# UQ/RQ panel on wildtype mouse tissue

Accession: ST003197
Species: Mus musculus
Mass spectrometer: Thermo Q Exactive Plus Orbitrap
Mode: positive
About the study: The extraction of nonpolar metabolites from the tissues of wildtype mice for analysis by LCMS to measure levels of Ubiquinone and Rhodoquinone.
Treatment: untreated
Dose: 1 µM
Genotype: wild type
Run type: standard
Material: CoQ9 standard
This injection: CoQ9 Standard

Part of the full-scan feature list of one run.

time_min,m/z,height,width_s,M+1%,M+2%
9.71,874.779,1.6e4,4,-,-
9.71,890.787,2.3e4,3,-,-
9.71,821.614,1.9e4,3,-,-
9.72,658.691,3.2e4,2,-,-
9.72,840.667,2.9e4,3,-,-
9.72,606.787,2.7e4,2,57,50
9.72,678.691,2.2e4,2,-,-
9.72,640.722,1.5e4,1,-,-
9.72,648.669,3.0e4,2,-,-
9.72,812.625,2.7e4,2,-,-
9.72,613.724,2.3e4,2,55,37
9.72,612.720,2.1e4,2,-,-
9.72,647.673,2.1e4,1,-,-
9.72,636.768,1.9e4,2,62,-
9.72,680.697,1.9e4,1,-,-
9.72,801.594,1.8e4,1,-,-
9.72,621.751,3.1e4,2,-,-
9.72,815.651,2.6e4,2,-,-
9.72,690.723,2.3e4,2,-,-
9.72,676.681,2.3e4,2,-,-
9.72,688.727,2.1e4,1,-,-
9.72,603.783,1.9e4,2,-,-
9.72,630.792,1.9e4,1,-,-
9.72,677.688,1.8e4,3,-,-
9.72,726.698,1.6e4,2,-,-
9.72,666.666,1.5e4,2,-,-
9.72,693.711,1.5e4,1,-,-
9.72,622.745,3.2e4,2,-,-
9.72,679.690,2.3e4,2,-,-
9.72,657.986,2.3e4,2,41,-
9.72,689.728,2.1e4,2,-,-
9.72,791.655,2.1e4,2,-,-
9.72,707.696,2.0e4,2,-,-
9.72,827.616,1.9e4,1,-,-
9.72,605.781,1.9e4,2,-,-
9.72,604.774,1.9e4,3,-,-
9.72,660.707,1.8e4,1,-,-
9.72,635.757,1.7e4,1,-,-
9.72,708.692,1.6e4,2,-,-
9.72,675.691,1.6e4,1,-,-
